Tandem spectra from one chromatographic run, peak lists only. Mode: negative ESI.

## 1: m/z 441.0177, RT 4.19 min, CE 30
201.0251 / 962
217.0013 / 1000
217.0155 / 250
314.9017 / 201

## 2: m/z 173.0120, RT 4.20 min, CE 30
59.0152 / 131
76.9684 / 50
76.9752 / 150
136.9366 / 1000

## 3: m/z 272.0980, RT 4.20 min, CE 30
59.0142 / 247
128.0749 / 66
130.0880 / 1000
212.0772 / 341

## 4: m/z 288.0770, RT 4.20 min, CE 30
59.0131 / 92
130.0867 / 1000

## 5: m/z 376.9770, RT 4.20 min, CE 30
59.0167 / 308
175.0150 / 743
217.0040 / 828
218.9889 / 594
265.1530 / 261
270.9022 / 396
276.9418 / 267
314.9665 / 570
316.9670 / 1000

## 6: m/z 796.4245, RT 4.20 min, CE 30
796.4282 / 1000
796.4567 / 105

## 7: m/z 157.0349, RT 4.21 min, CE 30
41.6728 / 26
41.9541 / 79
42.5488 / 133
59.0148 / 1000

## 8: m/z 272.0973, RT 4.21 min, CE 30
130.0862 / 1000

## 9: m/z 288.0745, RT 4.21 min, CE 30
130.0892 / 1000
142.9620 / 45

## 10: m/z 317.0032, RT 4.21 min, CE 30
59.0142 / 625
115.0214 / 152
116.9305 / 66
131.0040 / 69
141.0064 / 180
159.0135 / 1000
173.0110 / 306
175.0019 / 134
198.9859 / 114
201.0201 / 229
217.0031 / 865
234.9114 / 62
256.9635 / 65
256.9810 / 113
256.9984 / 32
280.9789 / 34
298.9948 / 105

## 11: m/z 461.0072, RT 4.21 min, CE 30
159.0194 / 105
258.9525 / 804
295.0237 / 429
318.9832 / 446
319.0514 / 297
340.9603 / 154
358.9569 / 158
399.0070 / 665
400.9788 / 1000

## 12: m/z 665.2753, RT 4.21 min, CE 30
128.0343 / 143
249.0530 / 1000

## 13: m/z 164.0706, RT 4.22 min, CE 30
103.0556 / 1000

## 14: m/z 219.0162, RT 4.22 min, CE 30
59.0140 / 1000
61.0206 / 199
159.0292 / 92

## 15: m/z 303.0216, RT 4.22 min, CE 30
59.0161 / 372
74.0245 / 379
159.0173 / 1000
161.0049 / 112
161.0156 / 447
266.2119 / 575

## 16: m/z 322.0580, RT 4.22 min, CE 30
61.9877 / 205
103.0546 / 132
105.0076 / 1000
147.0113 / 473
147.0388 / 710
147.0450 / 789
207.0312 / 375

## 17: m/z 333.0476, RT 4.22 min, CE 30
41.9982 / 51
59.0160 / 210
96.9577 / 116
131.0006 / 269
156.9826 / 147
173.0119 / 103
175.0000 / 155
217.0101 / 115
223.0014 / 58
241.0137 / 547
254.9519 / 125
272.9555 / 226
272.9732 / 194
314.9690 / 625
333.0493 / 1000

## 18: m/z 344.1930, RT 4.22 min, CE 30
59.0147 / 1000
158.0388 / 381
183.1098 / 574
183.1209 / 123
197.1393 / 170
201.0171 / 86
201.0316 / 258
202.0258 / 646
225.1269 / 863
225.1401 / 500

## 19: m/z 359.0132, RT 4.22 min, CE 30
59.0145 / 294
156.9817 / 56
157.0377 / 47
173.0133 / 350
201.0262 / 273
217.0023 / 1000
258.9807 / 32
269.1000 / 33

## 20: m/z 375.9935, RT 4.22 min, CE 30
126.0545 / 253
126.0612 / 760
216.9936 / 665
218.0016 / 1000
218.0149 / 1000

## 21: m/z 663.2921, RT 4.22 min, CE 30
171.0070 / 218
663.2958 / 1000

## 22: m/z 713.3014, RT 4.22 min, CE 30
152.9929 / 20
171.0071 / 59
485.2582 / 73
485.2733 / 36
541.2800 / 58
713.2985 / 1000

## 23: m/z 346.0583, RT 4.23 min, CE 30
59.0141 / 665
61.9884 / 1000
202.0302 / 328
202.9898 / 493
203.0164 / 987
226.1296 / 694

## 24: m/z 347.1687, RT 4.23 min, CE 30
59.0142 / 104
61.9897 / 212
203.0188 / 192
248.9797 / 1000

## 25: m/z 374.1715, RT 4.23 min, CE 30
59.0156 / 187
114.0540 / 115
152.0519 / 333
153.0546 / 67
153.0720 / 201
212.0773 / 157
259.1149 / 1000
374.1686 / 836

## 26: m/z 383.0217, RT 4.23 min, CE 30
59.0176 / 388
61.9903 / 511
159.0122 / 1000
159.0200 / 182
201.0306 / 307
241.0694 / 336
285.0016 / 365
301.0294 / 125

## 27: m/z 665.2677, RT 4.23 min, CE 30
61.9894 / 29
128.0365 / 225
249.0538 / 1000

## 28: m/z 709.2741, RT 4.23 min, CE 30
130.0870 / 28
130.0982 / 28
152.9973 / 30
481.2409 / 81
709.2817 / 1000

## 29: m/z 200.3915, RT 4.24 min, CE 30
61.9898 / 1000

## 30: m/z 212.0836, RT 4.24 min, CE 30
130.0872 / 1000

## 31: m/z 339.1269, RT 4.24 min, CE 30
174.9871 / 1000

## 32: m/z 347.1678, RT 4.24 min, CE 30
59.0151 / 412
248.9741 / 385
248.9869 / 1000

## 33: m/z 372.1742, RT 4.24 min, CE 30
143.0818 / 414
187.0715 / 1000
201.0232 / 327
212.0762 / 896
241.0095 / 478

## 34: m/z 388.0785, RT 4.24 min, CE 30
212.0752 / 416
282.0492 / 480
306.0917 / 1000

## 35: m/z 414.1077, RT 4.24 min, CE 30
59.0121 / 1000

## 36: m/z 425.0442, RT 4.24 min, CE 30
59.0151 / 314
201.0235 / 1000

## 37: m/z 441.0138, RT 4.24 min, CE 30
59.0130 / 120
201.0262 / 278
217.0011 / 1000

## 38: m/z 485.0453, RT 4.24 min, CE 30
201.0217 / 1000

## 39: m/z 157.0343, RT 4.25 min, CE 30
59.0148 / 1000

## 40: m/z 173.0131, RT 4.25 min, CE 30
136.9349 / 1000

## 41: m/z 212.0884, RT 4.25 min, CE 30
130.0880 / 1000

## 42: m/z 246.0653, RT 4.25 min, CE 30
98.9719 / 1000
130.0910 / 287
138.0536 / 295

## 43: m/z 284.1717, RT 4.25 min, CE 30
59.0154 / 161
61.7985 / 30
61.9876 / 1000
202.0233 / 324

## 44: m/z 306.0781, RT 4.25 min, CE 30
59.0142 / 200
61.9884 / 205
147.0422 / 631
164.0715 / 1000

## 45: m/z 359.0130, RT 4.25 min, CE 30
59.0152 / 350
156.9803 / 62
157.0372 / 52
173.0106 / 188
201.0250 / 248
217.0016 / 1000
269.1049 / 27

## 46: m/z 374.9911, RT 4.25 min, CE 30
59.0140 / 248
156.9807 / 34
173.0117 / 115
217.0020 / 1000
217.0465 / 24

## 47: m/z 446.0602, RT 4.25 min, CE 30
130.0854 / 110
164.0706 / 25
288.0774 / 1000

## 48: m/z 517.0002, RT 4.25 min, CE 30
130.0894 / 158
201.0242 / 196
217.0022 / 1000
374.9802 / 81
374.9954 / 161
498.9627 / 557

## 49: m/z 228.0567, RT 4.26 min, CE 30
59.0147 / 1000

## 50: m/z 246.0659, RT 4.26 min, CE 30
98.9767 / 935
130.0870 / 1000
138.0569 / 589

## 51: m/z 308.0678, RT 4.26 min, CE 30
130.0854 / 282
176.9697 / 548
230.0314 / 1000

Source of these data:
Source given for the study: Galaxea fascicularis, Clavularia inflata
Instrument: ABI Sciex 6600 TripleTOF
Method: HILIC, negative mode
Time: 72 h
Material: whole coral holobiont
Treatment: heat stress (33 °C)
Sample: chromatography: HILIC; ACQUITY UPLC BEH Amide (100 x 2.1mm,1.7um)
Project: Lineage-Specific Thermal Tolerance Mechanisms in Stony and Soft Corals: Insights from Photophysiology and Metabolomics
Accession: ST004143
